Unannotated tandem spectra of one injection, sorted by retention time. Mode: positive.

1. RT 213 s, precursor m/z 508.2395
Vs [70-100%] | 230.075
S [30-70%] | 120.084 / 136.078 / 184.074 / 185.055 / 201.124 / 202.082
M [10-30%] | 86.100 / 110.073 / 129.104 / 130.068 / 137.081 / 141.066 / 143.048 / 157.058 / 167.045 / 170.059 / 172.075 / 172.108 / 203.103 / 212.110 / 231.063 / 279.174 / 284.137 / 326.136 / 333.190 / 384.230 / 413.214

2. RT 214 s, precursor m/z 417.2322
Vs [70-100%] | 201.124
S [30-70%] | 86.100 / 120.084 / 143.121
M [10-30%] | 84.084 / 110.078 / 112.091 / 129.103 / 132.103 / 141.105 / 156.102 / 157.105 / 157.134 / 183.116 / 189.122 / 202.136 / 207.114 / 229.118 / 295.180 / 314.138
W [0-10%] | 113.109 / 141.068 / 185.167 / 240.093 / 298.188 / 339.259 / 383.745 / 399.275

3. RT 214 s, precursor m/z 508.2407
Vs [70-100%] | 230.077
S [30-70%] | 120.082 / 159.094 / 184.073 / 185.054 / 201.124 / 202.083
M [10-30%] | 86.102 / 98.027 / 102.059 / 129.103 / 130.107 / 136.077 / 147.114 / 157.064 / 166.085 / 167.045 / 184.102 / 185.093 / 187.141 / 213.054 / 229.157 / 243.134 / 263.103 / 281.115 / 284.121 / 298.145 / 343.164

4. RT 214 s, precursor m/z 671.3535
Vs [70-100%] | 227.104 / 443.252
S [30-70%] | 199.108 / 326.174
M [10-30%] | 86.101 / 120.084 / 129.106 / 173.129 / 182.084 / 183.145 / 187.145 / 197.169 / 201.122 / 211.148 / 213.089 / 217.155 / 229.119 / 229.154 / 242.151 / 346.196 / 444.253
W [0-10%] | 277.120 / 314.130 / 328.179 / 351.207 / 396.266 / 441.245 / 554.297

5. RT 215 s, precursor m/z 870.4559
Vs [70-100%] | 628.329
S [30-70%] | 629.332 / 870.457
M [10-30%] | 398.166 / 497.235 / 640.289 / 721.355 / 739.365 / 740.364 / 741.363
W [0-10%] | 213.089 / 215.136 / 270.105 / 285.155 / 370.181 / 399.169 / 415.196 / 498.238 / 511.262 / 610.318 / 611.310 / 612.302 / 622.280 / 626.279 / 630.341 / 641.303 / 722.329 / 852.454

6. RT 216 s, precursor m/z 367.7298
Vs [70-100%] | 235.118
S [30-70%] | 129.105 / 157.135 / 306.156
M [10-30%] | 86.099 / 110.075 / 120.082 / 147.116 / 157.081 / 158.124 / 162.102 / 166.060 / 167.068 / 197.127 / 201.120 / 207.125 / 215.137 / 218.149 / 230.154 / 231.788 / 236.119 / 267.139 / 270.195 / 283.134 / 285.198 / 300.155 / 307.156 / 355.285

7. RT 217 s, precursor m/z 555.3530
Vs [70-100%] | 555.353
M [10-30%] | 218.150 / 229.155 / 258.151 / 553.324
W [0-10%] | 86.101 / 118.090 / 120.083 / 127.088 / 129.107 / 136.081 / 147.113 / 155.083 / 228.130 / 230.153 / 233.095 / 244.128 / 263.139 / 274.114 / 284.118 / 297.152 / 331.234 / 399.267 / 423.228 / 426.196 / 438.233 / 496.361 / 546.828

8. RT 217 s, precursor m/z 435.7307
Vs [70-100%] | 213.087 / 215.138 / 270.109 / 287.135 / 398.167
S [30-70%] | 197.128
M [10-30%] | 86.100 / 120.082 / 129.103 / 132.104 / 136.078 / 141.066 / 141.106 / 146.067 / 171.115 / 185.091 / 187.146 / 211.144 / 216.143 / 229.155 / 231.172 / 265.115 / 271.107 / 279.171 / 288.138 / 326.206 / 370.170 / 380.154

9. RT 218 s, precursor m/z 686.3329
Vs [70-100%] | 303.130 / 679.858 / 680.348
S [30-70%] | 145.067 / 202.082 / 215.139 / 229.155 / 233.097 / 285.117 / 368.156 / 386.161 / 404.181 / 517.204 / 535.210 / 588.293 / 674.656 / 679.994 / 680.859 / 683.296 / 684.390 / 686.324
M [10-30%] | 169.135 / 267.115 / 299.131 / 318.188 / 440.220 / 491.253 / 680.983

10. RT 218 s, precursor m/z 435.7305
Vs [70-100%] | 287.134 / 398.166
S [30-70%] | 120.082 / 129.102 / 213.088 / 215.139 / 270.112 / 274.117 / 370.171 / 399.163
M [10-30%] | 110.074 / 132.104 / 143.117 / 173.054 / 173.132 / 175.071 / 185.097 / 197.128 / 201.123 / 211.143 / 228.119 / 240.136 / 243.128 / 257.166 / 278.156 / 283.109 / 320.158 / 322.180

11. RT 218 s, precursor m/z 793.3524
Vs [70-100%] | 791.376
S [30-70%] | 147.077 / 278.115 / 535.215 / 621.264 / 698.289 / 699.285 / 790.371
M [10-30%] | 239.107 / 263.137 / 374.166 / 522.201 / 537.233 / 551.229 / 620.333 / 653.239 / 662.275 / 663.243 / 675.691 / 680.275 / 681.284 / 683.278 / 690.295 / 698.364 / 785.840 / 790.842 / 790.897 / 791.436

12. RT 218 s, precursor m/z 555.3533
Vs [70-100%] | 555.356
S [30-70%] | 129.102
M [10-30%] | 86.100 / 110.074 / 143.118 / 155.078 / 166.087 / 186.125 / 187.109 / 199.071 / 213.090 / 218.153 / 228.139 / 229.117 / 229.153 / 235.106 / 245.185 / 258.109 / 263.103 / 263.140 / 343.200 / 345.668 / 438.223 / 444.263 / 455.245 / 472.246 / 473.270 / 553.340

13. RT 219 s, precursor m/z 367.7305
Vs [70-100%] | 235.119
M [10-30%] | 86.101 / 110.074 / 157.135 / 162.103 / 166.061 / 207.124 / 209.105 / 306.156
W [0-10%] | 111.075 / 120.084 / 129.104 / 132.105 / 138.072 / 158.119 / 175.087 / 181.110 / 210.106 / 217.111 / 226.126 / 236.121 / 237.100 / 252.148 / 288.144 / 304.179 / 305.180 / 307.161 / 322.187

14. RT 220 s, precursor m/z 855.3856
Vs [70-100%] | 855.386
S [30-70%] | 741.342
M [10-30%] | 350.133 / 368.141 / 531.205 / 532.215 / 560.268 / 736.342 / 736.839 / 742.352 / 764.861 / 852.402 / 853.424
W [0-10%] | 182.085 / 239.103 / 240.105 / 279.167 / 293.115 / 355.313 / 503.251 / 504.264 / 533.216 / 534.247 / 671.821 / 846.370 / 852.944 / 853.511 / 853.564

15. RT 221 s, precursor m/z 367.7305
Vs [70-100%] | 235.119
M [10-30%] | 86.100 / 110.074 / 157.136 / 166.063 / 207.125 / 209.104 / 236.122 / 306.156
W [0-10%] | 120.085 / 132.104 / 138.067 / 158.139 / 162.104 / 167.061 / 173.129 / 181.109 / 185.129 / 208.129 / 210.104 / 217.109 / 219.087 / 237.097 / 294.189 / 304.177 / 307.158 / 322.185 / 350.182

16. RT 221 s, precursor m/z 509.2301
Vs [70-100%] | 120.082
S [30-70%] | 201.125 / 231.063 / 231.098 / 279.172
M [10-30%] | 129.104 / 166.086 / 203.068 / 203.102 / 227.105 / 229.119 / 230.079 / 235.107 / 259.106 / 277.119 / 280.172 / 281.114 / 344.142
W [0-10%] | 101.074 / 121.082 / 132.104 / 175.112 / 228.138 / 263.101 / 343.157 / 378.124 / 439.205 / 503.608

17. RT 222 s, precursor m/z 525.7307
Vs [70-100%] | 273.133
S [30-70%] | 129.105 / 159.093 / 240.133
M [10-30%] | 86.101 / 104.056 / 120.084 / 130.068 / 136.079 / 142.064 / 166.088 / 169.079 / 199.087 / 201.128 / 215.141 / 229.121 / 231.065 / 235.109 / 245.076 / 256.107 / 260.196 / 261.084 / 279.173 / 301.128 / 362.101 / 460.196 / 508.700 / 525.731

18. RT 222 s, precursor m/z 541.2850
Vs [70-100%] | 286.176 / 316.184
S [30-70%] | 110.073 / 169.096 / 201.125 / 223.154 / 251.151
M [10-30%] | 86.100 / 120.081 / 132.104 / 141.103 / 159.094 / 169.133 / 178.134 / 187.145 / 197.128 / 213.084 / 215.140 / 229.150 / 231.121 / 317.140 / 387.221 / 398.704 / 413.241 / 445.209 / 467.241 / 507.481 / 528.267

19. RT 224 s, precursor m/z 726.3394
Vs [70-100%] | 726.337
M [10-30%] | 129.104
W [0-10%] | 86.101 / 120.086 / 187.110 / 226.117 / 229.158 / 240.135 / 244.132 / 258.144 / 294.183 / 454.260 / 459.191 / 493.207 / 517.206 / 535.218 / 585.243 / 591.276 / 608.317 / 662.250 / 680.257 / 681.259 / 698.281 / 717.339 / 717.826 / 720.574 / 723.353 / 724.355

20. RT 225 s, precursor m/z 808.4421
Vs [70-100%] | 808.439
W [0-10%] | 136.079 / 187.107 / 229.117 / 386.209 / 429.184 / 524.713 / 530.318 / 542.271 / 543.314 / 578.369 / 589.294 / 604.252 / 618.267 / 623.281 / 729.826 / 742.358 / 742.883 / 800.946 / 803.383 / 804.121 / 805.413 / 805.457 / 805.809 / 806.103 / 806.299 / 806.389 / 806.908

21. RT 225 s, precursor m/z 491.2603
Vs [70-100%] | 188.070 / 247.113 / 263.138
S [30-70%] | 129.106 / 130.070 / 136.079 / 159.091 / 201.122 / 229.118 / 476.771
M [10-30%] | 84.087 / 86.099 / 130.107 / 227.105 / 228.133 / 229.156 / 256.171 / 264.137 / 270.178 / 275.137 / 279.177 / 280.158 / 281.113 / 343.204 / 371.206 / 392.183 / 463.259 / 477.265

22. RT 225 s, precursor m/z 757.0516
Vs [70-100%] | 185.165 / 213.160
S [30-70%] | 755.374 / 755.421 / 757.048
M [10-30%] | 187.105 / 214.163 / 229.157 / 300.191 / 335.176 / 342.144 / 495.293 / 667.864 / 679.852 / 686.008 / 686.667 / 711.961 / 750.702 / 754.371
W [0-10%] | 485.227 / 486.250 / 500.299 / 528.289 / 664.635 / 679.995 / 717.388 / 745.050 / 751.394

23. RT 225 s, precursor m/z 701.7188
Vs [70-100%] | 701.713
M [10-30%] | 172.070 / 215.149 / 314.205 / 357.178 / 513.263 / 572.326 / 589.296 / 695.372 / 697.709 / 697.919 / 698.096 / 698.317 / 698.712 / 698.892 / 699.342 / 699.648
W [0-10%] | 159.096 / 201.125 / 271.143 / 302.158 / 376.178 / 445.231 / 472.252 / 498.236 / 539.253 / 698.514 / 699.519

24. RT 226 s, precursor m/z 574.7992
Vs [70-100%] | 166.088 / 502.770
S [30-70%] | 120.083 / 205.098 / 406.742 / 503.273
M [10-30%] | 132.105 / 173.100 / 215.140 / 219.135 / 224.104 / 229.117 / 235.115 / 240.097 / 273.125 / 279.171 / 312.152 / 330.171 / 336.138 / 337.141 / 349.700 / 406.238 / 420.234 / 421.722 / 427.209 / 470.293 / 492.264 / 503.776

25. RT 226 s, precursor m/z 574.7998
Vs [70-100%] | 502.772
S [30-70%] | 166.089 / 420.238 / 503.271
M [10-30%] | 86.103 / 120.085 / 129.107 / 159.090 / 185.093 / 185.130 / 201.125 / 205.098 / 229.114 / 229.151 / 240.099 / 279.169 / 284.120 / 318.179 / 336.142 / 363.692 / 406.739 / 421.717 / 427.207 / 478.772 / 496.218 / 503.769 / 573.283 / 574.799

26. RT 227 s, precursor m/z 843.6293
Vs [70-100%] | 843.632
M [10-30%] | 455.259 / 572.218 / 840.416 / 841.402
W [0-10%] | 204.086 / 229.153 / 240.141 / 263.138 / 374.173 / 415.183 / 433.198 / 456.245 / 457.226 / 491.265 / 505.254 / 540.326 / 590.849 / 598.361 / 646.357 / 662.451 / 680.336 / 726.840 / 738.319 / 782.364 / 839.863 / 840.359 / 841.540

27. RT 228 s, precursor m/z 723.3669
Vs [70-100%] | 185.165 / 213.160
S [30-70%] | 723.363
M [10-30%] | 86.101 / 129.106 / 186.167 / 214.163 / 240.131 / 300.191 / 316.114 / 558.238 / 690.010 / 717.363 / 717.692
W [0-10%] | 229.152 / 243.136 / 303.135 / 429.196 / 629.337 / 629.834 / 646.318 / 646.641 / 646.986 / 652.317 / 652.978 / 690.341 / 711.353 / 717.031

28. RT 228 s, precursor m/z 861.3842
Vs [70-100%] | 861.389
M [10-30%] | 859.439
W [0-10%] | 263.138 / 285.156 / 342.199 / 458.184 / 542.309 / 554.294 / 561.265 / 562.313 / 575.225 / 598.735 / 620.231 / 630.788 / 680.682 / 706.279 / 723.363 / 726.353 / 778.808 / 853.117 / 853.424 / 855.747 / 856.954 / 857.686 / 857.912 / 858.452 / 858.864 / 859.388

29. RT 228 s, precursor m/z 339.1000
Vs [70-100%] | 120.083
M [10-30%] | 100.023 / 110.073 / 169.109 / 206.069 / 247.088 / 299.221
W [0-10%] | 85.014 / 98.064 / 101.025 / 112.094 / 117.061 / 119.073 / 124.095 / 124.114 / 141.068 / 145.050 / 146.033 / 149.064 / 169.075 / 214.133 / 219.070 / 222.169 / 240.168 / 248.102 / 282.186 / 300.224 / 327.064

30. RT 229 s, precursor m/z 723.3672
Vs [70-100%] | 185.166 / 213.160
S [30-70%] | 723.369
M [10-30%] | 86.101 / 186.167 / 214.160 / 300.190 / 629.330 / 698.285 / 717.031 / 717.369
W [0-10%] | 120.086 / 215.141 / 229.152 / 243.140 / 294.186 / 316.122 / 339.199 / 389.237 / 629.827 / 652.311 / 652.641 / 690.332 / 691.008 / 702.372 / 711.363 / 719.849 / 721.375

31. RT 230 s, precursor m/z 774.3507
Vs [70-100%] | 388.096 / 501.181
S [30-70%] | 473.186 / 572.219
M [10-30%] | 86.100 / 158.048 / 201.124 / 227.103 / 231.059 / 273.073 / 326.171 / 327.170 / 389.101 / 425.237 / 474.194 / 502.182 / 542.324 / 554.284 / 573.221 / 643.252 / 771.502
W [0-10%] | 143.083 / 203.068 / 228.107 / 526.217 / 543.317 / 555.285 / 644.257

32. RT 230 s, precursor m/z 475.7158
Vs [70-100%] | 201.125
S [30-70%] | 86.100 / 159.093 / 229.115 / 245.186
M [10-30%] | 84.048 / 130.070 / 132.085 / 132.105 / 136.079 / 170.059 / 172.062 / 190.071 / 199.179 / 205.106 / 215.137 / 229.157 / 230.125 / 246.192 / 257.092 / 263.140 / 274.213 / 324.170 / 400.113
W [0-10%] | 156.106 / 217.136 / 318.179 / 454.273

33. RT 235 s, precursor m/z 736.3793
Vs [70-100%] | 472.274 / 640.321 / 736.377
S [30-70%] | 175.107 / 583.781 / 592.781 / 635.334 / 640.823 / 649.325 / 649.829 / 698.857 / 699.363
M [10-30%] | 86.100 / 120.083 / 229.154 / 288.196 / 298.171 / 427.230 / 430.151 / 549.265 / 584.280 / 593.294 / 619.343 / 626.323 / 641.331 / 650.332 / 699.861 / 734.390

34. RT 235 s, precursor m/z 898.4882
Vs [70-100%] | 898.486
S [30-70%] | 767.387
M [10-30%] | 438.233 / 654.314 / 754.430 / 768.392
W [0-10%] | 242.114 / 266.180 / 294.181 / 339.158 / 410.234 / 439.231 / 507.257 / 510.248 / 525.267 / 618.279 / 636.299 / 638.297 / 655.306 / 749.370 / 755.439 / 811.450 / 843.125 / 843.627 / 843.867 / 872.368 / 880.475 / 881.477

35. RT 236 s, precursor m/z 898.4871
Vs [70-100%] | 898.485
S [30-70%] | 438.230
M [10-30%] | 294.180 / 510.255 / 525.263 / 636.296 / 654.307 / 754.433 / 755.438 / 767.393
W [0-10%] | 242.111 / 295.180 / 339.165 / 340.163 / 410.241 / 439.237 / 526.271 / 637.292 / 655.305 / 739.393 / 749.376 / 768.388 / 843.126 / 843.383 / 843.623 / 843.874 / 844.376 / 881.491

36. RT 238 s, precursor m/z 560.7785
Vs [70-100%] | 223.108 / 398.167
S [30-70%] | 183.114 / 245.126 / 251.101 / 287.135 / 380.143 / 415.252
M [10-30%] | 87.106 / 129.103 / 186.090 / 201.125 / 215.140 / 229.119 / 231.175 / 263.142 / 282.146 / 302.144 / 332.154 / 357.213 / 382.143 / 427.225 / 427.252 / 445.234 / 446.241 / 448.216 / 493.240 / 497.227

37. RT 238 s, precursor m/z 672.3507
Vs [70-100%] | 136.078 / 159.094 / 263.138
S [30-70%] | 120.084 / 130.067 / 191.119 / 264.142 / 666.493 / 669.300 / 669.507 / 669.698 / 669.900
M [10-30%] | 132.080 / 137.079 / 229.157 / 513.291 / 585.299 / 632.079 / 646.490 / 654.877 / 655.090 / 657.287 / 666.291 / 670.310 / 670.345

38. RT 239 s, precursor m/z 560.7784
Vs [70-100%] | 223.108 / 380.146 / 398.167
S [30-70%] | 132.104 / 251.102 / 287.135
M [10-30%] | 120.083 / 136.076 / 166.087 / 186.087 / 201.125 / 219.116 / 231.170 / 252.106 / 263.138 / 269.125 / 270.106 / 370.172 / 381.150 / 399.167 / 415.251 / 445.695 / 452.220 / 470.245 / 493.226 / 497.235
W [0-10%] | 213.090 / 245.187

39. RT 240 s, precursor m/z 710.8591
Vs [70-100%] | 415.256 / 707.866
S [30-70%] | 231.170 / 583.782 / 640.317 / 640.822 / 708.372 / 708.869
M [10-30%] | 86.099 / 120.082 / 252.171 / 280.168 / 298.182 / 314.150 / 359.120 / 416.258 / 430.157 / 500.744 / 549.290 / 562.320 / 584.284 / 592.779 / 593.286 / 635.822 / 641.327 / 649.320 / 699.361 / 707.357

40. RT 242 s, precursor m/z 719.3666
Vs [70-100%] | 263.138
S [30-70%] | 719.371
M [10-30%] | 215.134 / 264.145 / 344.143 / 457.224 / 535.286 / 717.375
W [0-10%] | 265.147 / 294.179 / 316.139 / 318.171 / 429.227 / 433.253 / 436.222 / 441.200 / 458.221 / 463.251 / 489.234 / 524.252 / 527.264 / 547.652 / 553.296 / 554.291 / 585.276 / 705.055 / 713.456 / 716.368

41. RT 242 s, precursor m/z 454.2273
Vs [70-100%] | 229.153 / 230.078
S [30-70%] | 86.101 / 120.083 / 231.083 / 343.158
M [10-30%] | 110.075 / 113.070 / 114.062 / 129.103 / 132.105 / 170.059 / 185.051 / 197.131 / 201.123 / 213.160 / 217.086 / 226.118 / 249.119 / 255.130 / 261.162 / 272.159 / 297.137 / 326.134 / 344.162 / 391.198 / 416.213 / 417.173

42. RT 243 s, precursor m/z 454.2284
Vs [70-100%] | 230.077
S [30-70%] | 86.102 / 120.083 / 132.104 / 136.077 / 229.154 / 272.162 / 343.162
M [10-30%] | 110.074 / 114.059 / 121.084 / 129.106 / 130.067 / 159.094 / 166.087 / 184.070 / 185.056 / 201.126 / 202.086 / 227.170 / 231.075 / 261.157 / 277.128 / 284.192 / 344.172 / 345.163 / 347.723 / 353.115

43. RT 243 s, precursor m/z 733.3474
Vs [70-100%] | 733.340
S [30-70%] | 415.258 / 619.333
M [10-30%] | 129.107 / 130.107 / 132.106 / 136.074 / 175.115 / 203.098 / 264.147 / 314.141 / 359.121 / 416.254 / 508.250 / 562.319 / 563.325 / 584.284 / 584.766 / 597.331 / 605.310 / 615.353 / 616.343 / 641.310 / 650.329 / 699.367 / 699.851 / 729.430 / 731.406

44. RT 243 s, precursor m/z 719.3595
Vs [70-100%] | 263.138
S [30-70%] | 719.360
M [10-30%] | 229.121 / 264.136 / 429.238 / 457.226 / 535.290 / 603.372 / 716.924 / 717.420
W [0-10%] | 86.103 / 215.133 / 344.139 / 411.221 / 436.220 / 464.266 / 509.299 / 547.314 / 569.260 / 639.324 / 651.372 / 670.120 / 670.297 / 716.355 / 716.396 / 716.868 / 717.289 / 717.365

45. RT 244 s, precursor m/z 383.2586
Vs [70-100%] | 304.209
S [30-70%] | 83.051 / 84.083 / 86.100 / 98.101 / 116.109 / 120.084 / 189.127 / 300.219 / 304.713
M [10-30%] | 102.058 / 121.088 / 123.050 / 130.067 / 132.083 / 141.069 / 142.102 / 159.093 / 187.148 / 215.142 / 217.078 / 229.153 / 255.098 / 290.183 / 334.198 / 344.150 / 377.677 / 378.132

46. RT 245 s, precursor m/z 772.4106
Vs [70-100%] | 229.154
S [30-70%] | 129.104 / 229.117 / 316.150 / 344.141 / 413.167 / 431.178 / 516.263 / 526.249
M [10-30%] | 159.094 / 175.074 / 186.122 / 199.106 / 245.126 / 257.119 / 279.139 / 342.204 / 412.163 / 413.225 / 414.160 / 429.247 / 432.171 / 481.230 / 498.250 / 499.243 / 544.269 / 546.261 / 590.267

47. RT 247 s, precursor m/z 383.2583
Vs [70-100%] | 83.053 / 304.212
M [10-30%] | 84.060 / 113.066 / 120.084 / 158.117 / 170.153 / 186.146 / 199.106 / 256.194 / 300.215 / 340.169
W [0-10%] | 97.068 / 99.082 / 110.077 / 127.078 / 142.126 / 166.085 / 174.124 / 174.152 / 200.210 / 213.066 / 295.198 / 318.227 / 322.233 / 329.101 / 349.132 / 358.258

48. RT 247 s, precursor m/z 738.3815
Vs [70-100%] | 463.252
S [30-70%] | 276.136
M [10-30%] | 120.082 / 185.091 / 229.153 / 279.172 / 314.151 / 332.167 / 342.203 / 366.199 / 399.222 / 464.254 / 512.302 / 738.385
W [0-10%] | 86.100 / 184.071 / 186.095 / 235.107 / 248.133 / 314.207 / 315.153 / 326.143 / 413.239 / 484.305 / 491.255 / 571.262 / 597.281 / 628.342

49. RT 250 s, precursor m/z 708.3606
Vs [70-100%] | 415.254
S [30-70%] | 280.168 / 562.323
M [10-30%] | 167.082 / 212.138 / 231.171 / 255.147 / 298.174 / 314.156 / 318.191 / 326.177 / 402.165 / 416.251 / 417.245 / 427.235 / 430.148 / 431.160 / 501.244 / 544.302 / 563.327 / 572.317 / 584.271 / 640.810 / 641.319 / 650.321 / 708.370
W [0-10%] | 258.107 / 550.262

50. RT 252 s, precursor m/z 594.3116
Vs [70-100%] | 201.124 / 316.148
S [30-70%] | 173.131
M [10-30%] | 120.083 / 185.129 / 229.119 / 317.155
W [0-10%] | 119.094 / 128.110 / 129.105 / 136.078 / 155.083 / 156.081 / 160.116 / 166.086 / 183.112 / 186.172 / 188.157 / 202.124 / 219.152 / 235.110 / 244.163 / 279.172 / 280.206 / 288.116 / 299.146 / 429.239 / 543.315

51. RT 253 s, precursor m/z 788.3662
Vs [70-100%] | 388.097
S [30-70%] | 473.186 / 501.183 / 572.220
M [10-30%] | 158.045 / 217.153 / 227.102 / 231.059 / 273.071 / 342.093 / 360.105 / 389.100 / 474.197 / 502.183 / 503.189 / 573.226 / 643.251
W [0-10%] | 158.099 / 159.088 / 169.097 / 184.084 / 201.122 / 214.128 / 245.134 / 326.171 / 370.101 / 415.188 / 504.190

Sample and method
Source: Homo sapiens
MS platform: maXis
Sample: clinical group: cystic fibrosis; material: sputum; method: Bruker maXis Impact II, C18 reversed-phase LC-MS/MS; extract: ethyl acetate and methanol
Dataset: Longitudinal CF Sputum Samples
